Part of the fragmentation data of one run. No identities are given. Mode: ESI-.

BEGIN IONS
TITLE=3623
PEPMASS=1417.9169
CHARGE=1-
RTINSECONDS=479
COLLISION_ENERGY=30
112.999 117
152.994 190
154.920 119
253.216 999
279.234 953
304.227 275
304.266 311
394.377 128
712.416 214
END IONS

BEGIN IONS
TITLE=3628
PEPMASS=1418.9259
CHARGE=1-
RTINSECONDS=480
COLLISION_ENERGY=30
87.066 107
152.994 245
253.217 760
254.222 165
279.233 999
280.236 170
304.259 438
469.985 109
END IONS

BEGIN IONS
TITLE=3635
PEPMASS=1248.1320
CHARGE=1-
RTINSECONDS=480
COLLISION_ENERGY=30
245.052 29
283.264 999
283.296 36
287.862 28
304.246 133
672.107 33
711.227 37
809.240 34
END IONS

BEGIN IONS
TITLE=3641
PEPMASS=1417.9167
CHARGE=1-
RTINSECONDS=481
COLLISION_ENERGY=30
109.120 40
152.995 333
196.930 49
227.201 98
253.216 455
279.233 999
304.228 120
304.268 99
415.227 97
676.690 51
712.488 115
801.406 59
827.428 65
1417.907 270
END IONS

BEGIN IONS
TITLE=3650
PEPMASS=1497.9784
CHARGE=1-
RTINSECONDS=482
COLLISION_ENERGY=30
78.958 264
91.997 46
152.995 440
279.233 999
304.241 253
329.250 68
415.228 109
695.467 74
745.470 79
1051.446 54
END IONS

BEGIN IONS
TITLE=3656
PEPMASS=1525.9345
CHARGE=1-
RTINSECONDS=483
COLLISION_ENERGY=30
75.410 164
88.121 158
105.202 154
117.837 151
152.994 171
253.217 315
272.439 178
279.233 999
304.263 395
367.684 163
446.214 193
448.906 169
549.696 213
653.933 178
663.260 183
711.421 212
768.613 184
797.185 177
962.466 193
1504.488 200
END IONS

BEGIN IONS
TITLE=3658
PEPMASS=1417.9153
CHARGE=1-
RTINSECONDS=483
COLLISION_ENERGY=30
82.007 98
152.995 175
227.202 166
253.218 166
261.768 102
268.054 102
271.924 131
279.233 999
304.251 523
358.423 103
604.339 117
711.434 133
775.986 117
865.938 114
1417.916 204
END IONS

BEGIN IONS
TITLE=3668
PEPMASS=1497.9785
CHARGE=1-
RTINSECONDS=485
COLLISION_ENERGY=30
78.958 283
149.111 46
152.995 429
206.844 54
279.232 999
304.243 281
415.228 110
695.466 90
900.824 52
END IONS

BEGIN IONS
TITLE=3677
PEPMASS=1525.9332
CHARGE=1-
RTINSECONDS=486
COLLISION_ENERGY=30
97.316 283
177.867 268
191.792 317
260.273 255
279.233 999
291.334 242
300.812 240
304.235 857
362.970 222
711.320 271
1354.008 280
END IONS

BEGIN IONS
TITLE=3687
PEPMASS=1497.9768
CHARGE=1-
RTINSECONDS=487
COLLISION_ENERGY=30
78.958 268
152.995 174
219.066 125
279.233 999
304.238 503
351.673 123
409.918 125
415.224 158
424.841 140
711.296 139
1164.258 132
1192.678 123
END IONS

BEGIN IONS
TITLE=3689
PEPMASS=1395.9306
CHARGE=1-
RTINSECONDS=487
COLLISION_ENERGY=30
78.958 246
110.015 183
152.995 311
192.864 182
198.767 172
231.160 226
253.216 235
279.232 731
304.249 999
456.519 187
471.320 196
521.540 186
END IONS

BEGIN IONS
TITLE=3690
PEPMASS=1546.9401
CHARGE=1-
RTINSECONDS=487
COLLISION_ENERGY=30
79.047 245
101.417 323
152.086 217
191.718 234
270.909 256
304.218 508
304.259 999
571.301 255
713.174 441
1069.094 253
END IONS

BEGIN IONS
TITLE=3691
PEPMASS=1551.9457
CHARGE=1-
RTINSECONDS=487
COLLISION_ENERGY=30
97.538 160
113.677 175
216.959 167
279.234 999
304.226 383
304.266 344
538.948 171
711.341 255
1252.605 200
END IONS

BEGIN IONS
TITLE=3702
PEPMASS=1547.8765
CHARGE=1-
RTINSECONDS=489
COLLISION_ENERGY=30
78.958 361
90.910 197
117.965 204
126.032 204
132.832 199
135.520 215
159.808 234
201.362 225
203.216 223
215.064 225
277.659 237
279.234 385
304.233 999
316.552 203
371.778 266
712.380 339
712.502 288
1472.533 241
END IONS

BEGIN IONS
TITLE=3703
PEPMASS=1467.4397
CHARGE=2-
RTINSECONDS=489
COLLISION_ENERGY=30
84.293 97
159.048 105
257.096 117
279.233 999
304.240 484
322.754 91
630.304 98
2166.700 125
END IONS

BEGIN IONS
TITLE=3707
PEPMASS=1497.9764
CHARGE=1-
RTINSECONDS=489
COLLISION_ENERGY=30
78.958 241
152.994 466
220.997 135
279.232 999
304.248 649
305.247 153
711.245 149
END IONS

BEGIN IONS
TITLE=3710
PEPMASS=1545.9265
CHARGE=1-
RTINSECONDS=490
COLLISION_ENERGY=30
77.704 237
94.895 209
106.350 197
128.814 221
279.234 270
281.655 272
288.920 365
304.258 999
344.946 361
400.781 227
409.878 276
436.993 331
524.299 200
582.740 260
633.302 195
646.042 205
692.242 200
693.023 235
713.187 298
784.071 219
1360.193 242
END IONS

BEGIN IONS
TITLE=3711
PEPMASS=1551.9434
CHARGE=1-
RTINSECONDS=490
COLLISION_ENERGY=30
92.449 144
104.695 139
279.232 999
304.246 739
700.251 155
711.284 165
1189.462 156
END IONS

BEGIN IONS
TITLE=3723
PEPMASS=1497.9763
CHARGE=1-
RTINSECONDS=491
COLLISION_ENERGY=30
78.958 290
89.063 147
152.995 354
158.197 153
279.234 999
304.253 798
338.922 175
817.601 161
921.778 187
END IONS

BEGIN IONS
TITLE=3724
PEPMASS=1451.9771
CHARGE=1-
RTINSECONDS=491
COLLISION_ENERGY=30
78.958 476
96.968 59
152.995 630
153.999 80
155.000 58
279.233 999
279.269 24
280.236 905
281.239 385
282.242 99
304.254 45
415.226 126
416.228 122
417.231 65
433.236 29
434.244 26
435.251 21
695.463 28
696.472 126
697.473 165
698.475 119
711.204 20
1451.973 148
END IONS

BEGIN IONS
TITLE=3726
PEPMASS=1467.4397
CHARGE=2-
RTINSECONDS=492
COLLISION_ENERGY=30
76.383 85
152.995 101
154.414 99
165.479 84
279.234 999
292.846 94
300.665 93
304.260 288
313.764 93
394.909 93
711.273 170
1094.725 110
2215.639 106
2864.395 113
END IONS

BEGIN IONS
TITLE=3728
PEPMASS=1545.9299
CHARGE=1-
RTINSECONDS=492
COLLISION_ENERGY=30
74.034 185
85.422 158
88.853 158
100.681 176
105.108 167
111.264 155
166.098 158
169.857 171
173.384 155
189.997 183
207.681 170
217.588 186
226.913 155
279.233 220
288.921 386
304.243 999
326.936 218
344.946 235
382.767 274
436.994 330
711.318 217
755.885 178
END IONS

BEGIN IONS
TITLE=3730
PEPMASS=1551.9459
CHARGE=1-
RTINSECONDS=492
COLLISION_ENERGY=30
82.728 146
105.598 128
166.437 155
209.981 121
243.449 129
248.531 124
279.233 999
304.228 278
304.264 174
309.567 164
754.880 158
1469.974 184
END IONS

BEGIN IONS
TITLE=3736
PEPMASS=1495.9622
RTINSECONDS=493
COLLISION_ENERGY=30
152.994 186
225.155 98
233.094 101
279.233 999
304.230 263
304.270 189
305.252 109
406.310 108
712.994 388
1038.855 126
END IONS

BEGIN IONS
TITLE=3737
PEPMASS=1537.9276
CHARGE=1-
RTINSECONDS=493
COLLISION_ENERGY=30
97.994 174
149.345 210
279.234 999
304.258 824
522.658 211
711.284 275
786.173 215
1477.949 216
END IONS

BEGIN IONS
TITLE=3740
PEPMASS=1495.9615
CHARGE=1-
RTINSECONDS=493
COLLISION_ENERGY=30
72.988 69
78.958 125
130.159 73
152.995 351
279.233 999
280.236 141
304.250 423
428.835 79
443.931 76
728.013 76
817.747 81
957.636 69
1040.722 91
1311.052 85
1402.925 68
END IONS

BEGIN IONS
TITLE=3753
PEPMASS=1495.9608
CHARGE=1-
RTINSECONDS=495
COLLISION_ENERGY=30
78.958 105
152.995 267
279.233 999
304.238 75
305.249 184
415.223 86
853.438 63
879.464 52
1495.967 113
END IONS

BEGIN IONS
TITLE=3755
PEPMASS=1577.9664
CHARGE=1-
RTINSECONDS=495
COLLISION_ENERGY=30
107.063 216
115.775 229
124.107 236
148.460 224
180.215 254
262.835 235
279.233 999
304.240 979
335.221 217
689.464 310
1272.345 256
END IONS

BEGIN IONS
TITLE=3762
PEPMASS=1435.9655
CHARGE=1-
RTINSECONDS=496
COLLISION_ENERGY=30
78.958 192
105.025 85
152.995 496
169.140 91
267.232 181
279.233 999
304.218 101
304.256 444
385.287 91
415.225 112
433.238 112
711.285 118
END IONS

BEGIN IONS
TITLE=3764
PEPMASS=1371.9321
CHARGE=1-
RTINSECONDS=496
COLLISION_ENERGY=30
152.995 635
154.052 88
253.217 999
279.236 96
281.249 121
304.230 264
1184.406 101
END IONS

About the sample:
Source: Homo sapiens
Instrument: Thermo Q Exactive HF hybrid Orbitrap
Study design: Human iPSC-derived cardiomyocytes with HADHA mutation or knockout were compared with wild type after fatty acid supplementation. Untargeted lipidomics was used to study fatty acid oxidation defects and cardiolipin remodeling.
Method: reversed phase C18, negative mode
Material: iPSC-derived cardiomyocytes
Time: 12 days
Mass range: highmz
Genotype: HADHA mutant
Treatment: fatty acid supplementation
Project: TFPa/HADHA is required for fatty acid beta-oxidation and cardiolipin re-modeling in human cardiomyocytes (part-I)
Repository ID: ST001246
